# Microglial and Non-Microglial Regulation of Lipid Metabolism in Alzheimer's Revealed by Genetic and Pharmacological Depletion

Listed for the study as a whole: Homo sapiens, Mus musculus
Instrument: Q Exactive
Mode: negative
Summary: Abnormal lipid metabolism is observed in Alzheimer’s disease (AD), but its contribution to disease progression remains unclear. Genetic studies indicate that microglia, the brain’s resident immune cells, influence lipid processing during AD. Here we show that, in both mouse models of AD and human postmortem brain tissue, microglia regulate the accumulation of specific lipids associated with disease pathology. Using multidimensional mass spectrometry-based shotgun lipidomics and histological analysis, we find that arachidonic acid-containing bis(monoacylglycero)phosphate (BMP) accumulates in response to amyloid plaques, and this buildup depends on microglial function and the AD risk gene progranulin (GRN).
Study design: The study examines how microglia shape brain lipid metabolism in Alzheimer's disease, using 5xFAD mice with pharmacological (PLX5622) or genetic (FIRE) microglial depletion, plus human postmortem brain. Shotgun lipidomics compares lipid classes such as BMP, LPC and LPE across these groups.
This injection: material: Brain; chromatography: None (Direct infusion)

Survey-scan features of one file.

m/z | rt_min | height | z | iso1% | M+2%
783.567 | 3.00 | 6.6e4 | - | - | -
689.482 | 3.00 | 6.1e4 | - | - | -
718.535 | 3.01 | 6.4e4 | - | - | -
558.330 | 3.03 | 8.1e4 | - | - | -
859.621 | 3.04 | 7.7e4 | - | - | -
549.317 | 3.04 | 6.5e4 | - | - | -
746.556 | 3.04 | 6.4e4 | - | - | -
833.515 | 3.04 | 8.6e4 | - | - | -
772.580 | 3.04 | 6.9e4 | - | - | -
604.513 | 3.04 | 6.2e4 | - | - | -
792.564 | 3.05 | 7.6e4 | - | - | -
652.949 | 3.06 | 6.3e4 | - | - | -
510.961 | 3.07 | 6.5e4 | - | - | -
780.408 | 3.07 | 6.3e4 | - | - | -
820.602 | 3.07 | 6.2e4 | - | - | -
822.558 | 3.08 | 1.3e5 | - | - | -
910.548 | 3.08 | 7.9e4 | - | - | -
734.530 | 3.09 | 8.7e4 | - | - | -
758.566 | 3.09 | 6.8e4 | - | - | -
834.945 | 3.09 | 6.6e4 | - | - | -
746.408 | 3.09 | 6.1e4 | - | - | -
721.500 | 3.10 | 9.7e4 | - | - | -
781.512 | 3.10 | 7.4e4 | - | - | -
805.471 | 3.10 | 7.2e4 | - | - | -
893.580 | 3.11 | 9.8e4 | - | - | -
881.536 | 3.11 | 9.2e4 | - | - | -
752.555 | 3.11 | 8.5e4 | - | - | -
944.506 | 3.11 | 8.1e4 | - | - | -
545.318 | 3.11 | 6.7e4 | - | - | -
524.296 | 3.12 | 9.2e4 | - | - | -
895.577 | 3.13 | 7.9e4 | - | - | -
558.952 | 3.13 | 6.2e4 | - | - | -
798.555 | 3.15 | 3.5e5 | - | - | -
586.957 | 3.15 | 7.4e4 | - | - | -
656.572 | 3.15 | 6.2e4 | - | - | -
845.543 | 3.16 | 6.9e4 | - | - | -
916.506 | 3.16 | 6.1e4 | - | - | -
625.941 | 3.17 | 7.9e4 | - | - | -
672.877 | 3.17 | 7.4e4 | - | - | -
668.960 | 3.17 | 6.7e4 | - | - | -
880.604 | 3.17 | 6.6e4 | - | - | -
850.520 | 3.17 | 6.3e4 | - | - | -
769.499 | 3.18 | 8.2e4 | - | - | -
751.425 | 3.18 | 6.4e4 | - | - | -
710.948 | 3.20 | 9.8e4 | - | - | -
801.481 | 3.20 | 8.1e4 | - | - | -
851.609 | 3.21 | 6.2e4 | - | - | -
843.627 | 3.22 | 8.3e4 | - | - | -
946.578 | 3.22 | 8.3e4 | - | - | -
876.525 | 3.22 | 8.0e4 | - | - | -
814.513 | 3.22 | 7.3e4 | - | - | -
506.322 | 3.23 | 1.0e5 | - | - | -
842.587 | 3.23 | 8.8e4 | - | - | -
702.540 | 3.23 | 7.0e4 | - | - | -
833.643 | 3.24 | 7.9e4 | - | - | -
830.482 | 3.24 | 7.2e4 | - | - | -
643.444 | 3.24 | 6.4e4 | - | - | -
757.590 | 3.24 | 8.1e4 | - | - | -
740.496 | 3.25 | 9.2e4 | - | - | -
880.607 | 3.25 | 7.8e4 | - | - | -
988.924 | 3.25 | 6.2e4 | - | - | -
833.516 | 3.25 | 6.2e4 | - | - | -
821.853 | 3.25 | 6.1e4 | - | - | -
922.605 | 3.26 | 1.0e5 | - | - | -
652.949 | 3.26 | 7.5e4 | - | - | -
510.961 | 3.26 | 7.0e4 | - | - | -
856.497 | 3.26 | 6.9e4 | - | - | -
754.512 | 3.26 | 6.6e4 | - | - | -
904.513 | 3.26 | 6.2e4 | - | - | -
806.499 | 3.27 | 6.2e4 | - | - | -
752.555 | 3.28 | 9.1e4 | - | - | -
944.506 | 3.28 | 8.3e4 | - | - | -
732.551 | 3.28 | 7.7e4 | - | - | -
610.448 | 3.28 | 6.7e4 | - | - | -
746.557 | 3.31 | 7.3e4 | - | - | -
528.447 | 3.31 | 8.5e4 | - | - | -
910.548 | 3.31 | 8.3e4 | - | - | -
855.933 | 3.31 | 6.5e4 | - | - | -
916.506 | 3.31 | 6.5e4 | - | - | -
757.591 | 3.32 | 9.1e4 | - | - | -
608.949 | 3.32 | 8.3e4 | - | - | -
779.477 | 3.32 | 7.5e4 | - | - | -
921.846 | 3.33 | 8.7e4 | - | - | -
888.663 | 3.33 | 8.3e4 | - | - | -
809.933 | 3.34 | 6.1e4 | - | - | -
748.523 | 3.35 | 3.5e5 | - | - | -
759.937 | 3.35 | 1.0e5 | - | - | -
832.498 | 3.35 | 9.6e4 | - | - | -
693.441 | 3.35 | 8.1e4 | - | - | -
726.453 | 3.35 | 7.8e4 | - | - | -
579.445 | 3.35 | 7.5e4 | - | - | -
855.520 | 3.35 | 6.9e4 | - | - | -
872.634 | 3.35 | 6.7e4 | - | - | -
805.471 | 3.35 | 6.4e4 | - | - | -
848.650 | 3.36 | 1.7e5 | - | - | -
861.592 | 3.36 | 8.2e4 | - | - | -
912.457 | 3.36 | 7.5e4 | - | - | -
686.950 | 3.36 | 7.1e4 | - | - | -
793.554 | 3.37 | 9.4e4 | - | - | -
532.296 | 3.39 | 8.9e4 | - | - | -
710.947 | 3.39 | 8.4e4 | - | - | -
659.517 | 3.39 | 7.4e4 | - | - | -
814.719 | 3.39 | 6.6e4 | - | - | -
792.565 | 3.39 | 6.3e4 | - | - | -
758.930 | 3.40 | 8.6e4 | - | - | -
874.485 | 3.41 | 8.8e4 | - | - | -
858.654 | 3.41 | 7.9e4 | - | - | -
838.632 | 3.44 | 9.9e4 | - | - | -
755.941 | 3.44 | 7.8e4 | - | - | -
786.927 | 3.45 | 7.8e4 | - | - | -
877.623 | 3.45 | 6.5e4 | - | - | -
809.933 | 3.45 | 6.3e4 | - | - | -
798.555 | 3.46 | 2.9e5 | - | - | -
746.557 | 3.46 | 6.6e4 | - | - | -
752.555 | 3.48 | 6.4e4 | - | - | -
776.555 | 3.50 | 2.1e5 | - | - | -
822.558 | 3.50 | 1.1e5 | - | - | -
864.564 | 3.50 | 8.5e4 | - | - | -
820.602 | 3.50 | 7.1e4 | - | - | -
850.566 | 3.51 | 9.4e4 | - | - | -
760.482 | 3.51 | 7.1e4 | - | - | -
855.933 | 3.51 | 7.1e4 | - | - | -
805.471 | 3.51 | 6.7e4 | - | - | -
850.519 | 3.52 | 8.2e4 | - | - | -
944.506 | 3.52 | 7.1e4 | - | - | -
659.517 | 3.53 | 7.4e4 | - | - | -
769.392 | 3.53 | 7.1e4 | - | - | -
843.627 | 3.53 | 6.9e4 | - | - | -
834.568 | 3.53 | 6.7e4 | - | - | -
833.516 | 3.54 | 7.9e4 | - | - | -
830.624 | 3.54 | 6.0e4 | - | - | -
814.512 | 3.55 | 8.4e4 | - | - | -
552.955 | 3.55 | 7.5e4 | - | - | -
878.518 | 3.55 | 7.2e4 | - | - | -
946.577 | 3.55 | 7.1e4 | - | - | -
821.932 | 3.56 | 7.1e4 | - | - | -
681.500 | 3.56 | 7.0e4 | - | - | -
732.551 | 3.56 | 6.1e4 | - | - | -
748.522 | 3.57 | 3.1e5 | - | - | -
765.536 | 3.57 | 8.2e4 | - | - | -
786.944 | 3.57 | 6.1e4 | - | - | -
830.482 | 3.58 | 8.1e4 | - | - | -
861.592 | 3.58 | 9.3e4 | - | - | -
781.555 | 3.58 | 8.1e4 | - | - | -
941.917 | 3.58 | 7.5e4 | - | - | -
809.587 | 3.58 | 6.9e4 | - | - | -
795.531 | 3.59 | 6.3e4 | - | - | -
783.528 | 3.59 | 6.0e4 | - | - | -
752.556 | 3.60 | 9.1e4 | - | - | -
832.498 | 3.60 | 8.4e4 | - | - | -
991.912 | 3.60 | 6.6e4 | - | - | -
872.634 | 3.61 | 8.0e4 | - | - | -
724.429 | 3.61 | 6.9e4 | - | - | -
656.572 | 3.61 | 6.7e4 | - | - | -
792.565 | 3.63 | 6.3e4 | - | - | -
798.555 | 3.64 | 2.3e5 | - | - | -
880.606 | 3.64 | 6.2e4 | - | - | -
560.451 | 3.65 | 8.3e4 | - | - | -
755.941 | 3.65 | 7.7e4 | - | - | -
691.941 | 3.66 | 7.9e4 | - | - | -
988.924 | 3.67 | 6.2e4 | - | - | -
833.642 | 3.68 | 9.0e4 | - | - | -
758.930 | 3.68 | 7.9e4 | - | - | -
855.933 | 3.68 | 6.3e4 | - | - | -
814.719 | 3.68 | 6.1e4 | - | - | -
787.526 | 3.69 | 2.5e5 | - | - | -
743.437 | 3.69 | 7.8e4 | - | - | -
851.492 | 3.69 | 6.1e4 | - | - | -
872.516 | 3.70 | 8.8e4 | - | - | -
754.512 | 3.70 | 7.8e4 | - | - | -
681.500 | 3.70 | 7.2e4 | - | - | -
798.556 | 3.71 | 2.5e5 | - | - | -
546.311 | 3.71 | 7.3e4 | - | - | -
638.949 | 3.72 | 9.7e4 | - | - | -
793.555 | 3.72 | 8.7e4 | - | - | -
895.484 | 3.72 | 8.6e4 | - | - | -
769.499 | 3.72 | 7.6e4 | - | - | -
783.528 | 3.72 | 6.1e4 | - | - | -
921.612 | 3.72 | 8.9e4 | - | - | -
608.949 | 3.73 | 1.1e5 | - | - | -
975.917 | 3.73 | 1.1e5 | - | - | -
769.392 | 3.74 | 7.8e4 | - | - | -
801.481 | 3.75 | 9.4e4 | - | - | -
730.562 | 3.75 | 7.0e4 | - | - | -
693.441 | 3.77 | 8.6e4 | - | - | -
859.622 | 3.77 | 7.8e4 | - | - | -
751.425 | 3.77 | 6.7e4 | - | - | -
560.452 | 3.79 | 8.9e4 | - | - | -
684.603 | 3.79 | 6.3e4 | - | - | -
895.577 | 3.80 | 6.5e4 | - | - | -
604.513 | 3.80 | 6.3e4 | - | - | -
874.486 | 3.81 | 7.9e4 | - | - | -
741.938 | 3.81 | 7.6e4 | - | - | -
776.546 | 3.82 | 1.6e5 | - | - | -
793.553 | 3.82 | 7.6e4 | - | - | -
850.520 | 3.82 | 7.5e4 | - | - | -
893.617 | 3.82 | 6.4e4 | - | - | -
877.623 | 3.83 | 7.9e4 | - | - | -
726.453 | 3.83 | 7.4e4 | - | - | -
710.947 | 3.83 | 6.4e4 | - | - | -
795.530 | 3.84 | 7.4e4 | - | - | -
792.565 | 3.84 | 7.3e4 | - | - | -
610.448 | 3.84 | 7.3e4 | - | - | -
510.377 | 3.84 | 6.6e4 | - | - | -
691.942 | 3.85 | 6.2e4 | - | - | -
610.954 | 3.86 | 7.1e4 | - | - | -
912.456 | 3.86 | 6.2e4 | - | - | -
836.923 | 3.87 | 6.0e4 | - | - | -
660.445 | 3.88 | 7.6e4 | - | - | -
755.940 | 3.88 | 7.6e4 | - | - | -
702.541 | 3.88 | 7.4e4 | - | - | -
895.484 | 3.88 | 6.7e4 | - | - | -
579.445 | 3.88 | 6.1e4 | - | - | -
843.627 | 3.89 | 6.3e4 | - | - | -
838.630 | 3.90 | 1.2e5 | - | - | -
752.556 | 3.90 | 6.4e4 | - | - | -
781.513 | 3.93 | 6.9e4 | - | - | -
910.460 | 3.93 | 6.4e4 | - | - | -
865.667 | 3.96 | 6.3e4 | - | - | -
593.447 | 3.96 | 6.1e4 | - | - | -
